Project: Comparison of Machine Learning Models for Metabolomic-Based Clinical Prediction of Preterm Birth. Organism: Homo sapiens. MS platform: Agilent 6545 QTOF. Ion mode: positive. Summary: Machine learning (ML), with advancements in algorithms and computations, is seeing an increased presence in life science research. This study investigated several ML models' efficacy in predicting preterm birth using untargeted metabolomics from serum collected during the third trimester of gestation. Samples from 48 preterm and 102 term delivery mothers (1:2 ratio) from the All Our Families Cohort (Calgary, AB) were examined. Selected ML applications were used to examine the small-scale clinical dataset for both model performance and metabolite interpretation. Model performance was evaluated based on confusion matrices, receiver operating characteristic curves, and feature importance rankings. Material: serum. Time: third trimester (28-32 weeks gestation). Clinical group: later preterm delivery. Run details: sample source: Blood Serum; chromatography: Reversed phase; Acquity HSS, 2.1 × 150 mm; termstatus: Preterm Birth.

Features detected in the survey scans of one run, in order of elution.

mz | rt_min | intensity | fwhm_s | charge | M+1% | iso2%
243.120 | 5.27 | 1.8e3 | 6 | - | - | -
186.149 | 5.27 | 9.5e2 | 8 | - | - | -
428.229 | 5.27 | 7.5e2 | 3 | - | - | -
222.110 | 5.27 | 6.8e2 | 5 | - | - | -
739.740 | 5.28 | 5.6e2 | 5 | - | - | -
325.170 | 5.28 | 5.3e2 | 4 | - | - | -
627.355 | 5.29 | 6.7e2 | 3 | - | - | -
279.120 | 5.29 | 2.2e3 | 5 | 1 | 15 | -
297.130 | 5.29 | 1.3e3 | 5 | - | - | -
386.240 | 5.29 | 1.2e3 | 5 | 1 | 23 | -
497.308 | 5.29 | 7.9e2 | 7 | - | - | -
208.131 | 5.30 | 3.0e3 | 5 | 1 | 13 | -
231.158 | 5.30 | 2.7e3 | 2 | - | - | -
206.115 | 5.30 | 2.6e3 | 3 | - | - | -
144.062 | 5.30 | 7.0e2 | 3 | - | - | -
597.343 | 5.30 | 5.7e2 | 5 | - | - | -
184.133 | 5.30 | 5.3e2 | 3 | - | - | -
329.156 | 5.31 | 9.3e2 | 7 | - | - | -
261.110 | 5.32 | 2.7e3 | 3 | 1 | 16 | -
218.094 | 5.33 | 1.7e3 | 3 | - | - | -
327.177 | 5.33 | 6.4e2 | 10 | - | - | -
220.094 | 5.33 | 5.6e2 | 4 | - | - | -
450.241 | 5.34 | 1.0e3 | 3 | 2 | 29 | -
231.023 | 5.34 | 8.7e2 | 4 | - | - | -
474.326 | 5.34 | 5.2e2 | 7 | - | - | -
263.211 | 5.34 | 2.0e3 | 4 | 1 | 19 | -
321.130 | 5.34 | 1.8e3 | 8 | - | - | -
271.079 | 5.34 | 1.5e3 | 3 | - | - | -
240.076 | 5.34 | 7.5e2 | 3 | - | - | -
183.082 | 5.34 | 5.0e2 | 4 | - | - | -
245.114 | 5.35 | 2.3e3 | 4 | 1 | 13 | -
209.115 | 5.35 | 1.9e3 | 16 | - | - | -
267.156 | 5.35 | 1.4e3 | 4 | - | - | -
449.235 | 5.35 | 1.3e3 | 7 | - | - | -
223.094 | 5.36 | 1.6e3 | 8 | - | - | -
325.125 | 5.36 | 2.6e3 | 3 | 1 | 13 | -
281.135 | 5.37 | 1.2e3 | 9 | - | - | -
163.073 | 5.37 | 7.2e2 | 4 | - | - | -
429.172 | 5.37 | 5.4e2 | 4 | - | - | -
343.198 | 5.37 | 6.1e2 | 4 | - | - | -
189.095 | 5.37 | 4.9e2 | 9 | - | - | -
347.187 | 5.38 | 5.1e2 | 2 | - | - | -
215.065 | 5.39 | 2.1e3 | 9 | - | - | -
235.130 | 5.39 | 5.0e2 | 5 | - | - | -
232.131 | 5.39 | 6.1e2 | 3 | - | - | -
112.084 | 5.39 | 4.8e2 | 9 | - | - | -
207.099 | 5.40 | 3.3e3 | 4 | - | - | -
209.049 | 5.40 | 6.4e2 | 10 | - | - | -
472.256 | 5.40 | 6.3e2 | 3 | - | - | -
197.117 | 5.40 | 2.6e3 | 3 | 1 | 10 | -
285.131 | 5.40 | 1.8e3 | 4 | - | - | -
218.211 | 5.40 | 1.2e3 | 3 | - | - | -
153.091 | 5.40 | 9.6e2 | 13 | - | - | -
125.541 | 5.41 | 1.4e3 | 11 | - | - | -
272.185 | 5.41 | 2.0e3 | 3 | 1 | 21 | -
179.106 | 5.42 | 8.0e2 | 5 | - | - | -
331.172 | 5.42 | 7.5e2 | 14 | - | - | -
197.079 | 5.42 | 5.3e2 | 3 | - | - | -
316.210 | 5.42 | 5.3e2 | 4 | - | - | -
638.724 | 5.42 | 2.6e3 | 3 | 2 | 61 | -
630.741 | 5.42 | 1.3e3 | 4 | 2 | 63 | -
646.710 | 5.42 | 7.0e2 | 3 | - | - | -
619.750 | 5.43 | 2.6e3 | 3 | 2 | 68 | -
213.121 | 5.43 | 7.2e2 | 3 | - | - | -
237.110 | 5.44 | 1.6e3 | 7 | - | - | -
523.308 | 5.44 | 2.8e3 | 7 | 1 | 24 | -
107.070 | 5.45 | 9.0e2 | 3 | - | - | -
101.043 | 5.45 | 8.3e2 | 3 | - | - | -
247.086 | 5.46 | 1.2e3 | 4 | - | - | -
373.182 | 5.46 | 9.2e2 | 4 | - | - | -
493.261 | 5.46 | 8.8e2 | 7 | - | - | -
121.557 | 5.46 | 8.4e2 | 4 | - | - | -
425.300 | 5.46 | 2.0e3 | 3 | 1 | 22 | -
221.078 | 5.46 | 6.6e2 | 4 | - | - | -
161.099 | 5.46 | 5.5e2 | 3 | - | - | -
359.203 | 5.46 | 5.5e2 | 10 | - | - | -
183.082 | 5.47 | 1.0e3 | 3 | - | - | -
359.008 | 5.47 | 1.0e3 | 3 | - | - | -
494.268 | 5.47 | 7.7e2 | 4 | - | - | -
241.104 | 5.47 | 5.8e2 | 17 | - | - | -
287.176 | 5.48 | 7.8e2 | 3 | - | - | -
191.068 | 5.49 | 2.2e3 | 4 | - | - | -
123.081 | 5.49 | 1.3e3 | 4 | - | - | -
386.240 | 5.49 | 8.2e2 | 4 | - | - | -
608.376 | 5.49 | 5.8e2 | 6 | - | - | -
227.161 | 5.49 | 5.7e2 | 3 | - | - | -
391.034 | 5.49 | 5.7e2 | 3 | - | - | -
287.146 | 5.49 | 2.9e3 | 3 | 1 | 12 | -
241.204 | 5.49 | 6.3e2 | 4 | - | - | -
343.172 | 5.50 | 2.3e3 | 4 | 1 | 14 | -
182.190 | 5.50 | 5.7e2 | 4 | - | - | -
205.119 | 5.50 | 5.4e2 | 2 | - | - | -
273.168 | 5.50 | 1.5e3 | 4 | - | - | -
284.057 | 5.50 | 6.4e2 | 3 | - | - | -
125.096 | 5.50 | 5.9e2 | 12 | - | - | -
255.157 | 5.50 | 5.6e2 | 7 | - | - | -
103.955 | 5.50 | 5.6e2 | 61 | - | - | -
134.547 | 5.51 | 1.8e3 | 4 | - | - | -
211.094 | 5.51 | 1.7e3 | 4 | - | - | -
214.143 | 5.51 | 1.3e3 | 3 | - | - | -
233.076 | 5.51 | 1.0e3 | 4 | - | - | -
171.101 | 5.51 | 7.8e2 | 5 | - | - | -
227.059 | 5.51 | 1.0e3 | 3 | - | - | -
406.248 | 5.52 | 1.8e3 | 9 | - | - | -
497.308 | 5.52 | 7.1e2 | 6 | - | - | -
400.289 | 5.52 | 6.0e2 | 9 | - | - | -
309.166 | 5.52 | 4.9e2 | 12 | - | - | -
223.094 | 5.53 | 1.6e3 | 5 | - | - | -
567.334 | 5.53 | 1.7e3 | 7 | 1 | 26 | -
299.182 | 5.53 | 1.3e3 | 7 | - | - | -
215.127 | 5.53 | 6.1e2 | 5 | - | - | -
516.282 | 5.53 | 5.1e2 | 2 | - | - | -
537.287 | 5.54 | 5.4e2 | 7 | - | - | -
154.123 | 5.55 | 6.8e2 | 4 | - | - | -
178.087 | 5.55 | 5.8e2 | 3 | - | - | -
225.146 | 5.56 | 1.5e3 | 4 | - | - | -
375.198 | 5.56 | 9.2e2 | 10 | - | - | -
273.110 | 5.57 | 5.0e2 | 7 | - | - | -
269.136 | 5.57 | 2.1e3 | 12 | - | - | -
160.991 | 5.57 | 1.0e3 | 3 | - | - | -
311.146 | 5.57 | 5.9e2 | 9 | - | - | -
252.180 | 5.57 | 5.8e2 | 7 | - | - | -
217.990 | 5.58 | 1.5e3 | 3 | - | - | -
179.002 | 5.58 | 1.5e3 | 3 | - | - | -
325.161 | 5.58 | 4.8e2 | 25 | - | - | -
283.151 | 5.58 | 1.9e3 | 4 | - | - | -
267.120 | 5.58 | 1.2e3 | 13 | - | - | -
137.054 | 5.58 | 8.7e2 | 4 | - | - | -
234.992 | 5.58 | 7.5e2 | 3 | - | - | -
202.017 | 5.58 | 6.0e2 | 3 | - | - | -
239.125 | 5.59 | 2.3e3 | 4 | - | - | -
241.068 | 5.59 | 1.5e3 | 4 | - | - | -
403.229 | 5.59 | 7.0e2 | 10 | - | - | -
235.154 | 5.60 | 2.4e3 | 5 | - | - | -
101.060 | 5.60 | 1.7e3 | 6 | - | - | -
197.115 | 5.60 | 1.6e3 | 5 | - | - | -
271.115 | 5.61 | 2.1e3 | 4 | - | - | -
351.111 | 5.61 | 6.6e2 | 3 | - | - | -
208.131 | 5.62 | 8.5e2 | 8 | - | - | -
221.079 | 5.62 | 1.8e3 | 4 | - | - | -
235.093 | 5.62 | 1.6e3 | 5 | - | - | -
611.359 | 5.62 | 9.8e2 | 7 | 1 | 30 | -
345.188 | 5.62 | 9.5e2 | 10 | - | - | -
245.174 | 5.62 | 8.6e2 | 3 | - | - | -
211.131 | 5.62 | 6.0e2 | 5 | - | - | -
161.065 | 5.63 | 1.3e3 | 4 | - | - | -
172.028 | 5.63 | 1.2e3 | 4 | - | - | -
465.199 | 5.63 | 9.9e2 | 3 | - | - | -
188.000 | 5.63 | 3.4e3 | 4 | - | - | -
213.110 | 5.63 | 3.4e3 | 4 | 1 | 10 | -
156.068 | 5.63 | 1.1e3 | 4 | - | - | -
218.087 | 5.63 | 1.1e3 | 3 | - | - | -
217.082 | 5.63 | 8.5e2 | 4 | - | - | -
202.112 | 5.63 | 7.0e2 | 2 | - | - | -
189.089 | 5.63 | 6.6e2 | 4 | - | - | -
211.101 | 5.63 | 6.2e2 | 2 | - | - | -
307.151 | 5.63 | 5.9e2 | 9 | - | - | -
191.128 | 5.64 | 2.4e3 | 3 | - | - | -
292.070 | 5.64 | 1.4e3 | 4 | - | - | -
136.056 | 5.64 | 8.3e2 | 4 | - | - | -
444.316 | 5.64 | 6.6e2 | 8 | - | - | -
71.086 | 5.64 | 6.4e2 | 4 | - | - | -
281.099 | 5.64 | 6.1e2 | 8 | - | - | -
250.141 | 5.64 | 5.0e2 | 5 | - | - | -
99.080 | 5.65 | 1.8e3 | 4 | - | - | -
117.091 | 5.65 | 8.6e2 | 4 | - | - | -
109.101 | 5.65 | 5.9e2 | 15 | - | - | -
177.089 | 5.66 | 2.3e3 | 4 | - | - | -
275.101 | 5.66 | 1.5e3 | 2 | - | - | -
303.119 | 5.66 | 6.2e2 | 3 | - | - | -
419.224 | 5.67 | 1.1e3 | 8 | 1 | 27 | -
186.221 | 5.67 | 8.9e2 | 4 | - | - | -
234.112 | 5.67 | 8.8e2 | 4 | - | - | -
167.117 | 5.67 | 7.0e2 | 5 | - | - | -
184.206 | 5.67 | 6.6e2 | 3 | - | - | -
235.130 | 5.67 | 8.3e2 | 4 | - | - | -
253.104 | 5.68 | 5.1e2 | 16 | - | - | -
128.107 | 5.68 | 1.3e3 | 3 | - | - | -
142.122 | 5.70 | 8.8e2 | 6 | - | - | -
181.120 | 5.70 | 8.3e2 | 4 | - | - | -
291.119 | 5.71 | 5.0e2 | 30 | - | - | -
488.341 | 5.72 | 5.8e2 | 8 | - | - | -
207.159 | 5.73 | 1.7e3 | 3 | - | - | -
192.065 | 5.73 | 1.1e3 | 3 | - | - | -
247.154 | 5.73 | 5.4e2 | 3 | - | - | -
263.125 | 5.73 | 7.1e2 | 21 | - | - | -
285.130 | 5.73 | 6.6e2 | 5 | - | - | -
267.156 | 5.73 | 6.6e2 | 7 | - | - | -
176.070 | 5.73 | 5.7e2 | 4 | - | - | -
130.065 | 5.73 | 5.1e2 | 2 | - | - | -
494.300 | 5.74 | 1.2e3 | 8 | 1 | 24 | -
233.201 | 5.74 | 5.5e2 | 4 | - | - | -
463.250 | 5.75 | 1.0e3 | 8 | - | - | -
144.982 | 5.76 | 1.7e3 | 60 | - | - | -
135.117 | 5.76 | 6.5e2 | 3 | - | - | -
245.174 | 5.76 | 3.4e3 | 3 | 1 | 13 | -
90.507 | 5.76 | 1.1e3 | 57 | - | - | -
153.127 | 5.76 | 1.1e3 | 3 | - | - | -
91.505 | 5.76 | 6.5e2 | 11 | - | - | -
250.141 | 5.76 | 5.0e2 | 4 | - | - | -
218.120 | 5.76 | 5.0e2 | 4 | - | - | -
301.117 | 5.77 | 1.0e3 | 3 | - | - | -
227.164 | 5.77 | 6.2e2 | 3 | - | - | -
315.177 | 5.77 | 1.1e3 | 5 | - | - | -
224.128 | 5.77 | 5.6e2 | 6 | - | - | -
98.984 | 5.78 | 3.1e3 | 3 | - | - | -
355.126 | 5.78 | 2.1e3 | 4 | 1 | 21 | -
151.070 | 5.78 | 1.1e3 | 3 | - | - | -
155.047 | 5.78 | 6.2e2 | 3 | - | - | -
186.068 | 5.78 | 5.5e2 | 3 | - | - | -
210.111 | 5.79 | 2.3e3 | 3 | - | - | -
309.226 | 5.79 | 7.6e2 | 6 | - | - | -
89.008 | 5.79 | 5.1e2 | 9 | - | - | -
301.161 | 5.79 | 5.4e2 | 8 | - | - | -
265.104 | 5.80 | 1.8e3 | 3 | - | - | -
299.140 | 5.80 | 6.3e2 | 9 | - | - | -
309.129 | 5.81 | 5.7e2 | 4 | - | - | -
200.128 | 5.81 | 1.6e3 | 3 | - | - | -
238.142 | 5.81 | 6.2e2 | 3 | - | - | -
206.115 | 5.81 | 5.7e2 | 7 | - | - | -
249.109 | 5.82 | 2.1e3 | 3 | - | - | -
314.232 | 5.82 | 8.9e2 | 3 | - | - | -
241.141 | 5.82 | 3.4e3 | 5 | 1 | 14 | -
274.141 | 5.82 | 2.8e3 | 3 | - | - | -
172.028 | 5.82 | 1.7e3 | 9 | - | - | -
300.216 | 5.82 | 8.6e2 | 3 | - | - | -
246.130 | 5.82 | 7.3e2 | 4 | - | - | -
136.056 | 5.83 | 1.7e3 | 8 | - | - | -
235.092 | 5.83 | 1.5e3 | 8 | - | - | -
251.088 | 5.83 | 7.6e2 | 10 | - | - | -
296.108 | 5.83 | 5.7e2 | 3 | - | - | -
311.146 | 5.83 | 9.2e2 | 4 | 1 | 28 | -
301.143 | 5.83 | 7.1e2 | 3 | - | - | -
117.091 | 5.84 | 1.4e3 | 4 | - | - | -
403.228 | 5.84 | 7.0e2 | 5 | - | - | -
332.120 | 5.84 | 6.9e2 | 5 | - | - | -
190.001 | 5.84 | 6.6e2 | 6 | - | - | -
456.141 | 5.84 | 5.9e2 | 4 | - | - | -
231.107 | 5.84 | 5.0e2 | 4 | - | - | -
314.148 | 5.84 | 4.8e2 | 3 | - | - | -
202.113 | 5.84 | 3.0e3 | 4 | 2 | 27 | -
307.157 | 5.84 | 2.5e3 | 3 | 2 | 27 | -
321.122 | 5.84 | 2.4e3 | 3 | - | - | -
229.076 | 5.84 | 1.5e3 | 4 | - | - | -
155.039 | 5.84 | 6.5e2 | 4 | - | - | -
327.143 | 5.84 | 5.7e2 | 5 | - | - | -
331.617 | 5.84 | 5.3e2 | 4 | - | - | -
131.930 | 5.84 | 5.1e2 | 4 | - | - | -
455.171 | 5.85 | 3.5e3 | 3 | 1 | 19 | 32
291.052 | 5.85 | 3.0e3 | 4 | - | - | -
297.172 | 5.85 | 3.0e3 | 3 | 2 | 37 | -
425.212 | 5.85 | 2.5e3 | 3 | 1 | 16 | -
212.098 | 5.85 | 2.4e3 | 4 | 2 | 22 | -
343.067 | 5.85 | 2.1e3 | 4 | - | - | -
419.194 | 5.85 | 1.9e3 | 4 | 1 | 20 | -
223.049 | 5.85 | 1.6e3 | 4 | - | - | -
281.098 | 5.85 | 1.4e3 | 5 | - | - | -
107.966 | 5.85 | 8.3e2 | 4 | - | - | -
263.057 | 5.85 | 7.7e2 | 4 | - | - | -
345.158 | 5.85 | 7.3e2 | 3 | - | - | -
245.047 | 5.85 | 6.9e2 | 3 | - | - | -
217.088 | 5.85 | 5.4e2 | 4 | - | - | -
432.163 | 5.85 | 5.0e2 | 4 | - | - | -
313.148 | 5.86 | 2.2e3 | 4 | 2 | 33 | -
297.062 | 5.86 | 1.4e3 | 4 | - | - | -
219.090 | 5.86 | 1.3e3 | 3 | - | - | -
217.589 | 5.86 | 1.1e3 | 3 | - | - | -
324.134 | 5.86 | 1.0e3 | 4 | 2 | 42 | -
360.057 | 5.86 | 8.9e2 | 3 | - | - | -
298.173 | 5.86 | 8.7e2 | 4 | - | - | -
469.192 | 5.86 | 5.4e2 | 3 | - | - | -
189.049 | 5.86 | 5.1e2 | 3 | - | - | -
205.083 | 5.86 | 2.8e3 | 5 | 1 | 16 | -
302.156 | 5.86 | 5.0e2 | 5 | - | - | -
161.064 | 5.87 | 1.5e3 | 9 | - | - | -
71.085 | 5.87 | 1.3e3 | 7 | - | - | -
112.991 | 5.87 | 6.6e2 | 9 | - | - | -
187.004 | 5.87 | 5.1e2 | 7 | - | - | -
203.065 | 5.87 | 7.9e2 | 2 | - | - | -
329.193 | 5.88 | 3.4e3 | 5 | 1 | 13 | -
237.109 | 5.88 | 1.6e3 | 6 | - | - | -
241.104 | 5.88 | 9.1e2 | 4 | - | - | -
149.012 | 5.88 | 5.2e2 | 9 | - | - | -
581.349 | 5.89 | 3.0e3 | 7 | 1 | 24 | -
156.068 | 5.89 | 1.4e3 | 9 | - | - | -
196.131 | 5.89 | 1.0e3 | 3 | - | - | -
290.045 | 5.89 | 7.2e2 | 9 | - | - | -
507.276 | 5.89 | 6.9e2 | 11 | - | - | -
359.008 | 5.90 | 9.4e2 | 3 | - | - | -
123.081 | 5.90 | 1.8e3 | 4 | - | - | -
465.247 | 5.90 | 5.5e2 | 3 | - | - | -
181.123 | 5.91 | 7.7e2 | 4 | - | - | -
156.138 | 5.92 | 1.3e3 | 3 | - | - | -
285.130 | 5.92 | 9.4e2 | 3 | - | - | -
305.136 | 5.92 | 5.9e2 | 6 | - | - | -
355.126 | 5.93 | 3.5e3 | 3 | 1 | 16 | -
251.125 | 5.93 | 1.4e3 | 11 | - | - | -
301.117 | 5.93 | 1.2e3 | 3 | - | - | -
161.096 | 5.93 | 7.8e2 | 3 | - | - | -
229.141 | 5.94 | 1.6e3 | 3 | - | - | -
273.167 | 5.94 | 1.4e3 | 3 | - | - | -
179.104 | 5.94 | 1.2e3 | 4 | - | - | -
551.302 | 5.94 | 8.0e2 | 8 | - | - | -
299.140 | 5.94 | 6.0e2 | 4 | - | - | -
233.078 | 5.95 | 2.5e3 | 3 | - | - | -
374.214 | 5.95 | 2.3e3 | 5 | - | - | -
625.375 | 5.95 | 2.0e3 | 7 | 1 | 30 | -
279.156 | 5.95 | 1.1e3 | 11 | - | - | -
152.016 | 5.96 | 1.0e3 | 3 | - | - | -
327.177 | 5.97 | 5.6e2 | 5 | - | - | -
283.114 | 5.97 | 7.4e2 | 5 | - | - | -
167.107 | 5.97 | 5.1e2 | 13 | - | - | -
289.141 | 5.98 | 9.2e2 | 5 | - | - | -
209.078 | 5.98 | 1.2e3 | 4 | - | - | -
231.060 | 5.98 | 5.1e2 | 4 | - | - | -
144.138 | 5.99 | 2.4e3 | 4 | - | - | -
139.112 | 5.99 | 5.4e2 | 5 | - | - | -
287.182 | 5.99 | 2.7e3 | 6 | - | - | -
346.196 | 6.00 | 7.5e2 | 7 | - | - | -
224.127 | 6.00 | 1.1e3 | 5 | - | - | -
240.099 | 6.01 | 5.7e2 | 4 | - | - | -
669.401 | 6.02 | 9.5e2 | 7 | - | - | -
595.328 | 6.02 | 5.8e2 | 7 | - | - | -
295.151 | 6.03 | 1.1e3 | 8 | - | - | -
177.007 | 6.03 | 5.1e2 | 78 | - | - | -
280.019 | 6.03 | 1.5e3 | 3 | - | - | -
149.023 | 6.04 | 1.0e3 | 3 | - | - | -
302.000 | 6.04 | 5.4e2 | 3 | - | - | -
271.151 | 6.04 | 3.2e3 | 8 | 1 | 12 | -
219.099 | 6.04 | 8.1e2 | 6 | - | - | -
257.136 | 6.04 | 5.0e2 | 9 | - | - | -
458.331 | 6.05 | 6.0e2 | 8 | - | - | -
181.123 | 6.05 | 7.9e2 | 5 | - | - | -
295.189 | 6.06 | 1.4e3 | 3 | - | - | -
464.290 | 6.06 | 1.3e3 | 9 | - | - | -
177.148 | 6.07 | 1.1e3 | 4 | - | - | -
198.148 | 6.08 | 1.0e3 | 4 | - | - | -
261.106 | 6.08 | 1.1e3 | 5 | - | - | -
309.130 | 6.08 | 8.9e2 | 6 | - | - | -
128.564 | 6.08 | 8.5e2 | 3 | - | - | -
223.094 | 6.08 | 5.9e2 | 16 | - | - | -
368.208 | 6.09 | 8.6e2 | 8 | 2 | 38 | -
291.118 | 6.09 | 5.5e2 | 10 | - | - | -
229.143 | 6.10 | 1.4e3 | 4 | - | - | -
317.193 | 6.11 | 1.1e3 | 3 | - | - | -
239.162 | 6.11 | 3.3e3 | 4 | 1 | 13 | -
315.156 | 6.11 | 9.4e2 | 4 | - | - | -
239.089 | 6.12 | 2.8e3 | 4 | 1 | 11 | -
390.222 | 6.12 | 8.4e2 | 7 | - | - | -
172.133 | 6.12 | 6.4e2 | 4 | - | - | -
251.125 | 6.13 | 1.3e3 | 9 | - | - | -
502.357 | 6.13 | 5.4e2 | 9 | - | - | -
283.151 | 6.13 | 2.4e3 | 4 | 1 | 15 | -
265.104 | 6.14 | 5.7e2 | 7 | - | - | -
178.087 | 6.14 | 5.0e2 | 4 | - | - | -
508.316 | 6.15 | 1.3e3 | 9 | - | - | -
255.120 | 6.15 | 5.9e2 | 4 | - | - | -
315.177 | 6.15 | 5.2e2 | 5 | - | - | -
225.110 | 6.15 | 1.5e3 | 4 | - | - | -
202.099 | 6.16 | 2.7e3 | 3 | - | - | -
224.081 | 6.16 | 9.2e2 | 4 | - | - | -
296.147 | 6.16 | 5.5e2 | 5 | - | - | -
433.239 | 6.16 | 5.3e2 | 12 | - | - | -
182.117 | 6.16 | 5.9e2 | 4 | - | - | -
150.091 | 6.17 | 4.9e2 | 3 | - | - | -
285.094 | 6.18 | 2.4e3 | 3 | - | - | -
412.235 | 6.19 | 6.2e2 | 8 | - | - | -
347.159 | 6.19 | 1.2e3 | 4 | - | - | -
125.095 | 6.19 | 7.8e2 | 4 | - | - | -
546.383 | 6.19 | 4.9e2 | 10 | - | - | -
303.119 | 6.20 | 2.2e3 | 4 | 1 | 19 | -
265.141 | 6.20 | 1.6e3 | 16 | 1 | 20 | -
211.094 | 6.20 | 9.7e2 | 4 | - | - | -
134.547 | 6.20 | 5.6e2 | 3 | - | - | -
325.161 | 6.22 | 7.1e2 | 7 | - | - | -
477.266 | 6.23 | 7.2e2 | 11 | - | - | -
357.188 | 6.24 | 2.4e3 | 4 | 1 | 17 | -
233.114 | 6.24 | 1.6e3 | 13 | - | - | -
273.109 | 6.24 | 5.1e2 | 8 | - | - | -
361.218 | 6.24 | 6.3e2 | 4 | - | - | -
302.232 | 6.25 | 2.9e3 | 3 | 1 | 13 | -
241.141 | 6.25 | 2.2e3 | 4 | - | - | -
236.130 | 6.25 | 5.7e2 | 6 | - | - | -
305.135 | 6.25 | 1.1e3 | 4 | - | - | -
180.048 | 6.26 | 1.9e3 | 3 | - | - | -
141.091 | 6.26 | 5.2e2 | 2 | - | - | -
237.109 | 6.27 | 2.8e3 | 5 | 1 | 11 | -
183.149 | 6.27 | 3.1e3 | 4 | 1 | 16 | -
225.146 | 6.28 | 1.6e3 | 4 | - | - | -
197.078 | 6.28 | 1.5e3 | 3 | - | - | -
231.099 | 6.28 | 5.1e2 | 9 | - | - | -
265.177 | 6.29 | 5.1e2 | 4 | - | - | -
521.292 | 6.29 | 8.6e2 | 9 | - | - | -
229.143 | 6.29 | 5.7e2 | 4 | - | - | -
264.157 | 6.30 | 1.1e3 | 4 | - | - | -
249.109 | 6.31 | 1.3e3 | 4 | - | - | -
639.391 | 6.31 | 3.4e3 | 8 | 1 | 24 | -
255.120 | 6.31 | 1.4e3 | 3 | - | - | -
311.182 | 6.32 | 8.6e2 | 8 | - | - | -
227.127 | 6.32 | 7.1e2 | 7 | - | - | -
